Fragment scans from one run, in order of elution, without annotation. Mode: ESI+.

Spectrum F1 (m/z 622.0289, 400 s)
mz_values = [622.036,619.436,529.068,431.099,518.000,312.927,227.925,382.682,247.940,224.089,393.973,447.108,256.807,338.218,373.957,376.937,288.929,411.971,476.000,541.014,364.082,540.000];
intensity_values = [100.0,11.3,9.9,9.3,8.9,8.8,7.9,7.8,7.7,7.6,7.4,7.4,7.3,7.1,6.8,6.4,6.3,5.7,5.7,5.5,5.2,5.2];

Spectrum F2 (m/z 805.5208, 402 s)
mz_values = [228.119,507.272,527.066,583.162,252.199,495.886,500.227,745.972,343.230,624.953,485.274,657.434,744.337,298.117,377.977,771.025,509.018,800.770,802.690];
intensity_values = [100.0,79.4,74.1,69.6,67.9,65.2,58.0,49.1,48.2,48.2,46.4,43.7,43.7,38.4,33.0,33.0,27.7,19.6,14.3];

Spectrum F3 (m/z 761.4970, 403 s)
mz_values = [761.503,372.741,519.109,714.734,308.762,283.016,326.276,349.221,721.720,363.253,359.974,555.934,564.563,371.013,232.008];
intensity_values = [100.0,13.9,9.9,9.1,7.9,7.4,6.8,6.7,5.8,5.7,4.8,4.4,4.2,2.2,1.8];

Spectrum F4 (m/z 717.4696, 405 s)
mz_values = [717.479,436.165,531.055,664.335,309.110,526.824,249.048,371.169,219.148,355.954,714.785,542.399,567.116,405.291,295.185,658.167];
intensity_values = [100.0,15.5,14.6,14.0,10.0,9.7,9.2,8.5,8.4,8.1,7.9,7.7,7.7,6.6,5.5,5.5];

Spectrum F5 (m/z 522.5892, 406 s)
mz_values = [522.594,145.097,297.201,296.331,298.338,270.308,228.122,207.013,322.269,478.099,447.048,483.735,442.714,507.418,398.744,520.573,227.208];
intensity_values = [100.0,10.4,9.9,7.6,7.0,6.8,6.5,5.9,5.7,5.2,4.9,4.7,4.6,3.9,3.3,2.6,1.6];

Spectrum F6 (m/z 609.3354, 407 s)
mz_values = [609.337,129.074,283.943,589.453,542.881,364.979,331.298,467.170,494.934,320.250,503.971,325.268,544.718,599.871,351.211,481.935,607.333,348.217,517.802,181.087,307.257];
intensity_values = [100.0,1.9,1.7,1.6,1.4,1.4,1.4,1.4,1.3,1.2,1.2,1.1,1.1,1.1,1.1,1.0,0.9,0.9,0.8,0.8,0.7];

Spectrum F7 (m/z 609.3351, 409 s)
mz_values = [228.126,263.236,179.137,589.435,439.346,317.007,281.209,322.959,567.074,607.436,363.260,435.255,527.731,307.279,607.328,341.239,281.235,564.032,372.151,539.090];
intensity_values = [100.0,72.6,67.1,56.8,56.2,53.4,47.3,47.3,47.3,47.3,44.5,44.5,41.8,33.6,33.6,32.9,30.8,30.1,24.7,13.0];

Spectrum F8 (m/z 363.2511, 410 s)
mz_values = [363.255,117.959,208.022,317.977,272.885];
intensity_values = [100.0,10.8,9.8,9.8,8.5];

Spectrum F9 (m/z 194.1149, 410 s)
mz_values = [135.043,109.931];
intensity_values = [100.0,39.8];

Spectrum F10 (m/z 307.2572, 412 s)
mz_values = [307.262,258.904,290.209,205.106,259.243,262.205];
intensity_values = [100.0,21.7,19.5,13.1,12.0,4.7];

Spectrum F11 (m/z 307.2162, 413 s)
mz_values = [155.003,223.116,230.034,305.245,137.967,237.220,305.172,171.065,233.277];
intensity_values = [100.0,85.5,56.4,54.8,50.8,47.6,32.3,26.6,25.0];

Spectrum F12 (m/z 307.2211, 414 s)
mz_values = [307.224,265.180,289.197,218.866,222.021];
intensity_values = [100.0,12.9,9.4,8.0,4.9];

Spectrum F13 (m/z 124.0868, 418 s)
mz_values = [124.087,117.069];
intensity_values = [100.0,3.8];

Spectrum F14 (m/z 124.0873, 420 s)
mz_values = [124.085,123.091,123.117,123.029,124.119];
intensity_values = [100.0,28.3,22.4,17.7,10.7];

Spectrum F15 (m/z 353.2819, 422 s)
mz_values = [331.299,313.292,113.078,113.100,267.166,280.069,245.228,288.182,263.251,308.255,140.009,265.249,286.175,99.008,274.222,112.085,268.151,99.062,272.917,263.227,303.201,350.304];
intensity_values = [100.0,23.5,21.0,19.2,18.6,18.6,17.4,17.4,16.6,16.6,16.3,16.3,15.6,15.2,14.5,13.7,13.4,12.7,12.7,12.3,11.2,11.0];

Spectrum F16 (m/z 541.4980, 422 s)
mz_values = [541.502,289.220,273.179,523.477,367.240,156.141,465.979,539.348,117.039,131.092,315.215,519.415,440.335,523.434,177.117,510.017,539.257,249.222,347.236,497.356,524.497,525.491];
intensity_values = [100.0,23.6,22.4,17.0,15.5,12.9,12.6,12.4,11.6,11.4,11.3,10.1,9.0,9.0,8.9,8.2,8.0,7.9,7.9,7.9,7.5,6.9];

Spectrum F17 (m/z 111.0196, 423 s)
mz_values = [99.514,100.512,109.518,108.514,91.308,90.504];
intensity_values = [100.0,57.6,40.2,38.9,8.0,4.2];

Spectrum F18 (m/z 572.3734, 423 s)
mz_values = [228.125,117.948,224.096,230.131,295.807,329.201,295.039,229.118,228.073,367.199,527.802,177.110,485.299,533.185];
intensity_values = [100.0,27.1,26.3,24.1,23.3,23.0,21.4,20.5,20.3,18.9,15.9,14.8,14.2,11.2];

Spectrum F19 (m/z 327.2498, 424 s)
mz_values = [175.150,80.949,99.078,215.885,267.899,202.873,325.279];
intensity_values = [100.0,92.9,92.9,91.5,91.5,80.3,31.0];

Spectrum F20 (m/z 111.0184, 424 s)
mz_values = [100.011,99.009,102.973];
intensity_values = [100.0,86.9,15.2];

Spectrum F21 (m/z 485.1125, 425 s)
mz_values = [485.111,432.252,483.441,284.048,226.065,230.089,254.820,444.177,361.066,411.346,224.071,173.102,301.057,405.815,377.953];
intensity_values = [100.0,13.9,11.9,11.6,10.4,9.9,9.3,8.1,7.9,7.5,7.2,6.6,4.8,4.4,4.1];

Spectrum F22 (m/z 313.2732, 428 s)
mz_values = [313.273,311.259,228.113,272.040,289.105,273.139,137.097,290.054,196.861];
intensity_values = [100.0,22.7,12.8,11.8,11.6,9.0,8.5,8.5,3.9];

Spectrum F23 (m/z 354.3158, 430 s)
mz_values = [331.302,313.296,332.309,99.061,95.013,168.117,338.329,333.307,337.270,128.103,81.068,285.258,131.087,293.262,352.285,189.853,117.071,163.114,147.080,296.303,314.291,75.026];
intensity_values = [100.0,81.6,48.5,46.6,36.0,32.1,31.8,31.1,30.8,30.5,26.6,25.6,24.3,24.3,24.3,23.6,22.6,21.6,21.3,21.3,21.0,20.3];

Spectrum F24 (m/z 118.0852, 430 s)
mz_values = [118.085,112.983,112.954];
intensity_values = [100.0,11.5,2.2];

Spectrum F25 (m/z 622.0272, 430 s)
mz_values = [622.027,558.017,619.392,323.012,563.023,273.080,373.967,614.343,427.692,371.980,528.882,541.261,559.025,252.793,247.932,620.416,336.953,289.946,601.758,585.026,329.961,540.013];
intensity_values = [100.0,16.7,15.1,11.1,10.6,10.3,9.8,9.7,9.4,8.9,8.6,8.5,8.5,8.4,8.1,8.1,7.8,7.6,7.6,7.4,7.0,7.0];

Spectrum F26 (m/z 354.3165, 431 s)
mz_values = [354.318,331.303,113.081,332.301,313.293,333.305,288.029,295.332,210.814,140.981,310.307,295.277,338.352,147.082,156.108,335.309,141.108,319.288,308.268,333.255,216.926,170.859];
intensity_values = [100.0,51.9,24.8,13.3,11.3,7.5,7.3,7.0,5.4,5.2,5.2,4.4,4.4,4.3,4.3,4.0,3.8,3.6,3.5,3.3,2.7,2.3];

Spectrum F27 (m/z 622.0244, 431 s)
mz_values = [622.032,528.313,246.934,265.089,210.109,456.007,228.916,451.931,558.025,296.793,298.783,540.013,360.749,418.987,442.926,355.247,581.712,447.205,196.864,578.012,263.151,387.777];
intensity_values = [100.0,17.7,15.7,14.1,12.1,12.1,11.6,11.0,10.7,10.4,10.2,9.9,9.8,9.3,9.3,8.6,8.2,8.1,7.9,7.9,7.6,7.6];

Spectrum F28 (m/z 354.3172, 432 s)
mz_values = [354.318,331.303,313.292,332.300,333.308,149.099,295.205,117.074,330.299,147.082,102.039,289.257,138.977,77.004,228.120,209.162,80.947,211.201,242.200,333.223,313.899,352.380];
intensity_values = [100.0,64.4,42.5,20.3,10.0,7.3,7.2,6.8,6.4,6.0,5.7,5.4,5.2,4.7,4.7,4.6,4.5,4.5,4.3,4.3,4.3,3.9];

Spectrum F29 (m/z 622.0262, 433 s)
mz_values = [622.028,499.357,619.400,307.958,331.953,540.018,206.023,353.286,354.278,364.026,334.037,172.028,184.053,579.117,228.907,228.971,558.011,292.917,467.738,583.118,573.085,475.987];
intensity_values = [100.0,12.9,12.8,12.4,12.1,11.1,10.4,10.4,10.0,9.6,9.5,8.9,8.9,8.7,8.5,8.2,8.0,7.8,7.8,7.8,7.3,7.2];

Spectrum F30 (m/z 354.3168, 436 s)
mz_values = [354.318,331.302,332.308,113.077,77.006,313.292,117.072,265.248,247.241,184.162,338.341,314.291,295.285,339.290,231.213,313.139,188.983,315.298,228.126,127.112,333.302,83.020];
intensity_values = [100.0,75.0,18.5,11.0,7.5,7.5,7.1,7.1,6.5,6.3,6.0,5.9,5.7,4.7,4.1,3.9,3.9,3.7,3.6,3.5,3.5,3.4];

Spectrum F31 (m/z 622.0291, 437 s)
mz_values = [622.026,557.088,618.627,393.968,305.111,362.832,379.278,233.075,411.983,185.994,354.940,441.270,395.959,475.988,265.243,269.946,353.949,419.363,290.011,248.981,355.187,289.209];
intensity_values = [100.0,14.7,13.6,12.7,12.3,11.7,11.4,10.5,10.5,10.4,9.9,9.4,9.3,9.3,8.5,7.8,7.8,7.8,7.5,7.1,7.1,6.9];

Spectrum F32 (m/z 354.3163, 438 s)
mz_values = [354.318,313.297,339.286,331.305,99.061,332.310,265.251,247.241,205.165,171.157,205.192,101.042,311.978,265.278,89.040,117.073,100.057,107.084,111.068,331.255,339.371,283.265];
intensity_values = [100.0,52.8,46.4,41.8,33.8,26.2,20.0,16.9,15.3,14.6,14.4,13.3,12.2,12.1,12.0,11.8,11.4,10.8,10.6,10.1,7.7,7.3];

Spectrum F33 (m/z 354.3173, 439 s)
mz_values = [354.315,331.303,313.288,101.046,111.065,127.093,113.081,265.244,99.065,303.233,315.293,141.123,100.065,333.300,295.802,99.090,242.070,289.268,336.308,352.758,147.077,295.287];
intensity_values = [100.0,94.9,23.0,17.6,13.5,12.9,12.7,12.7,11.6,11.2,9.3,9.2,7.6,7.6,7.3,7.2,6.5,6.4,4.8,4.8,4.5,4.3];

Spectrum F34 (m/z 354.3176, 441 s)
mz_values = [331.299,265.250,113.076,313.286,135.094,247.242,190.155,311.272,293.167,151.148,349.328,291.991,213.201,121.100,338.346,173.134,228.132,332.309,103.053,311.179,232.072,295.297];
intensity_values = [100.0,46.8,33.6,21.3,20.0,18.5,16.2,15.7,14.7,13.4,13.2,12.9,11.4,11.2,10.6,10.4,9.9,9.9,9.7,9.0,8.8,8.8];

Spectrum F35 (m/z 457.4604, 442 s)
mz_values = [243.229,336.190,410.219,284.301,97.100,261.244,417.218,226.223,199.023,133.092,379.292,159.137,235.244,283.110,194.982,231.012,379.260,244.235,310.136,411.218,211.902,265.085];
intensity_values = [100.0,32.7,32.5,24.0,21.6,21.4,19.9,19.0,18.6,17.9,17.9,17.7,17.2,17.2,16.2,14.4,14.0,13.3,13.3,13.1,12.2,12.0];

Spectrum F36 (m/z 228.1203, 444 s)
mz_values = [228.122,166.987,211.105,210.082,186.983,109.107,189.992,116.949,151.157,187.005,153.999,212.084,203.023];
intensity_values = [100.0,16.2,10.4,9.7,9.4,8.9,8.4,7.1,6.3,6.0,5.8,5.8,4.2];

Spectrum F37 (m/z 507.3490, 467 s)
mz_values = [133.109,177.144,89.075,313.363,221.174,210.148,474.393,377.289,166.116,504.891,505.395,322.294,175.129,265.203,486.425,504.396,358.406,188.134,311.326,139.167,144.104,472.418];
intensity_values = [100.0,85.2,66.1,56.0,45.9,38.8,36.7,35.2,34.5,32.2,30.7,29.4,29.0,27.2,27.2,26.0,24.2,23.6,22.7,22.5,22.1,21.7];

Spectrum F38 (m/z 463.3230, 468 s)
mz_values = [133.132,89.090,177.174,351.322,188.168,166.149,340.327,377.346,333.302,221.217,232.214,421.386,254.230,210.190,199.193,83.115,144.125,351.825,117.132,265.258,97.136,322.356];
intensity_values = [100.0,60.9,52.6,39.8,23.5,20.6,14.8,13.7,13.2,13.1,13.1,12.3,12.0,11.3,10.3,9.6,9.6,8.1,7.0,6.7,6.6,6.4];

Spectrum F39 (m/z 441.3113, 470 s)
mz_values = [133.109,329.243,89.075,177.140,437.309,144.101,333.246,141.186,210.150,188.136,254.189,85.117,90.078,166.116,232.171,265.711,199.157,331.230,111.137,91.092,327.255,377.279];
intensity_values = [100.0,42.8,40.9,38.7,25.3,21.7,17.7,16.9,15.6,15.5,14.3,12.6,12.3,12.2,11.7,11.1,10.8,9.9,9.5,9.3,9.3,8.9];

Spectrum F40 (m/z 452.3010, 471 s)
mz_values = [177.114,133.086,442.308,340.217,98.983,413.998,89.062,85.101,437.242,329.691,184.979,437.202,95.012,449.325,340.711,111.120,449.366,441.323,321.236,427.279,176.111,439.225];
intensity_values = [100.0,96.6,92.2,65.4,54.1,53.7,51.9,47.2,42.4,39.0,38.5,37.2,35.9,34.6,32.9,32.5,31.2,30.7,30.3,30.3,29.0,29.0];

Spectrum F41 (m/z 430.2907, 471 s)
mz_values = [430.290,133.085,177.113,221.130,427.773,95.085,149.024,184.107,307.666,428.738,90.059,427.817,89.077,382.222,376.204,153.173,282.123,393.948,96.867,259.072,333.172,188.963];
intensity_values = [100.0,25.0,9.7,8.3,7.1,7.0,6.8,6.1,5.8,5.7,5.6,5.2,5.1,5.0,4.6,4.5,4.3,4.3,4.0,4.0,4.0,2.0];

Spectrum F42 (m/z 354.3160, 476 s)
mz_values = [354.318,331.300,332.303,99.061,331.333,113.077,295.282,97.047,309.054,153.021,313.298,228.122,326.105,101.058,89.043,230.742,331.361,80.950,285.256,98.980,265.232,251.271];
intensity_values = [100.0,92.0,28.9,22.2,13.3,10.9,10.0,8.4,8.2,7.8,6.6,6.5,6.5,6.2,6.2,6.1,6.1,6.0,5.8,5.3,5.2,5.1];

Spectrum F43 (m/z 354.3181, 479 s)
mz_values = [354.315,331.302,313.289,101.043,147.082,295.280,332.300,117.075,314.290,113.079,349.315,311.317,132.082,89.043,112.116,336.299,113.135,145.104,352.277,99.061,131.092,297.280];
intensity_values = [100.0,92.1,25.8,16.1,15.9,12.9,12.0,10.0,9.2,8.8,6.7,6.7,6.5,5.4,5.0,5.0,4.9,4.9,4.8,4.7,4.4,4.1];

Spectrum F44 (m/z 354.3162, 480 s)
mz_values = [354.318,331.303,313.296,113.081,149.101,117.075,79.018,145.105,99.062,98.985,131.076,296.300,163.117,101.040,349.309,97.040,251.208,333.318,314.297,228.119,332.022,210.881];
intensity_values = [100.0,50.5,13.9,13.2,12.3,10.7,9.6,9.0,8.2,7.9,7.9,7.9,7.3,7.2,7.1,6.6,6.6,6.2,5.9,5.8,4.7,4.6];

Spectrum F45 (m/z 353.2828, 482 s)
mz_values = [353.283,331.303,313.299,113.077,228.135,332.308,295.287,114.086,101.038,155.126,98.984,147.085,111.067,351.258,117.074,351.283,333.308,248.091,244.046,245.843,227.194,318.952];
intensity_values = [100.0,47.9,15.8,9.7,8.9,8.1,7.1,6.8,6.6,6.6,6.5,6.3,6.3,6.1,6.1,5.9,5.7,5.5,5.4,5.4,5.1,5.0];

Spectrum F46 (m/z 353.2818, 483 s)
mz_values = [331.304,353.287,313.293,295.277,332.385,147.084,180.993,78.004,237.187,331.365,77.005,332.318,99.061,113.080,247.215,113.121,293.255,336.303,180.864,121.104,101.045,115.058];
intensity_values = [100.0,26.6,16.2,13.7,11.9,11.6,11.0,10.8,10.6,10.0,9.5,9.2,9.0,8.4,7.8,7.5,7.5,7.3,6.8,6.7,6.3,6.3];

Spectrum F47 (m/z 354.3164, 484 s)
mz_values = [354.317,331.302,332.303,313.293,99.063,331.352,129.077,131.091,144.084,113.137,101.048,97.102,333.311,117.075,113.076,118.032,352.345];
intensity_values = [100.0,88.2,22.5,22.1,18.3,7.6,7.2,6.5,6.2,5.1,5.0,5.0,4.4,4.2,4.1,4.0,3.7];

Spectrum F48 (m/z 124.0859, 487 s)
mz_values = [124.088,108.044];
intensity_values = [100.0,3.1];

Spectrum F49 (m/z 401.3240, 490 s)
mz_values = [383.312,201.146,257.211,384.316,384.345,202.147,227.872,173.114,183.177,275.223,385.321,172.984,95.083,230.223,127.109,146.122,145.124,399.166,183.061,258.215,229.177,141.063];
intensity_values = [100.0,79.1,79.1,23.1,19.3,17.0,12.1,10.6,10.5,9.8,9.8,9.3,9.2,9.0,8.9,8.8,8.7,8.5,7.7,7.4,7.0,5.9];

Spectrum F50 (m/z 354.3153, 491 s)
mz_values = [354.318,331.301,332.310,313.300,99.062,147.083,101.042,97.044,233.131,136.116,129.073,313.271,349.312,345.317,113.075,136.088,296.270,89.041,157.099,77.015,108.059,131.090];
intensity_values = [100.0,86.3,28.2,15.8,9.5,9.1,8.7,6.8,6.3,5.7,5.3,5.2,5.0,4.8,4.7,4.7,4.7,4.5,4.4,4.2,4.0,4.0];

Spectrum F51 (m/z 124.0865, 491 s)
mz_values = [124.086,97.076];
intensity_values = [100.0,6.0];

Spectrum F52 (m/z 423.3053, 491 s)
mz_values = [423.309,377.221,359.204,379.222,201.033,101.978,360.209,382.217,181.052,126.966,400.243,378.233,173.015,344.217,402.234,364.331,185.008,170.992,117.960,224.099,161.024,421.233];
intensity_values = [100.0,10.5,8.7,7.5,6.4,5.7,5.6,5.5,5.4,5.2,5.2,5.1,4.9,4.6,4.4,4.3,4.3,4.1,4.1,4.1,4.0,4.0];

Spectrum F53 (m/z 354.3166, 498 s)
mz_values = [354.319,331.302,313.289,332.308,336.308,101.043,333.291,349.311,147.084,352.217,131.089,296.277,275.243,314.315,115.058,295.268,105.033,117.077];
intensity_values = [100.0,90.2,31.3,19.5,6.7,6.5,6.2,6.1,5.4,4.9,4.9,4.3,4.1,4.1,4.0,4.0,3.9,3.8];

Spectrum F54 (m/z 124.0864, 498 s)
mz_values = [124.087,123.094,123.041,123.980];
intensity_values = [100.0,10.2,3.3,0.7];

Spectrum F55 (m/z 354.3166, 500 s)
mz_values = [354.316,331.304,332.302,313.294,99.063,295.279,235.245,111.048,149.100,113.086,117.075,129.068,135.118,131.078,253.279,333.299,77.004,147.079,125.129,336.301,209.172,177.165];
intensity_values = [100.0,56.1,17.0,15.5,13.8,13.0,9.4,9.1,9.0,8.4,7.8,7.6,6.7,6.5,6.2,5.7,5.3,5.2,5.0,4.9,4.5,4.3];

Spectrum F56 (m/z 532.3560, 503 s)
mz_values = [532.356,134.088,107.065,256.830,316.798,377.227,167.058,361.331,521.372,395.227,177.113,530.391,133.088,521.860,283.169,194.063,524.810,489.803,193.109,347.785,481.256,526.294];
intensity_values = [100.0,17.1,15.8,13.1,11.5,11.1,11.0,10.8,10.7,10.6,10.0,9.9,9.4,9.2,8.9,8.8,8.5,7.9,7.6,7.5,7.1,6.4];

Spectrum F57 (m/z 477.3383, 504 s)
mz_values = [98.985,177.116,133.087,351.200,225.124,85.099,463.250,210.114,273.072,116.994,474.293,221.140,91.105,137.004,465.253,318.198,333.183,166.094,90.065,191.000,396.254,265.165];
intensity_values = [100.0,9.6,9.3,7.6,7.2,6.3,6.2,6.0,6.0,5.9,5.8,5.2,5.0,5.0,5.0,4.8,4.8,4.5,4.4,4.4,4.3,4.3];

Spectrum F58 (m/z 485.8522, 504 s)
mz_values = [481.256,455.320,219.135,232.136,477.953,349.349,483.292,338.350,477.329,89.060,309.202,356.782,415.259,358.762,414.279,169.194,481.471,341.342,287.145,435.231,474.939,483.254];
intensity_values = [100.0,99.2,81.3,81.3,76.4,73.1,69.1,65.0,65.0,61.8,61.8,61.0,60.1,53.6,52.0,51.2,50.4,48.0,44.7,44.7,43.1,37.4];

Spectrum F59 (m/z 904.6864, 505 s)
mz_values = [904.694,843.652,844.638,133.085,843.623,177.112,821.582,845.636,855.532,117.093,846.641,309.195,566.216,887.683,426.019,547.323,591.343,126.098,141.164,397.232,565.583,774.048];
intensity_values = [100.0,14.2,12.6,11.6,11.1,10.0,7.9,6.3,5.8,5.6,4.7,4.6,4.5,4.5,4.2,4.2,4.1,4.1,3.7,3.5,3.5,3.5];

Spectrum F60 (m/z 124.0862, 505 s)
mz_values = [124.087,123.092,124.044,123.041,124.151];
intensity_values = [100.0,16.1,6.3,4.3,3.4];

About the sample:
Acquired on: maXis
Study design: Skin swab extracts from human subjects, including lesions, were analysed by LC-MS/MS for untargeted metabolomics. Swabs were arranged on two plates, with blanks, pooled QCs, saline and lotion controls.
Preparation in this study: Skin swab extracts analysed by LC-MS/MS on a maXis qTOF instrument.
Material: Jergens body product (lotion)
Run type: standard
Dataset: skin swabs
Repository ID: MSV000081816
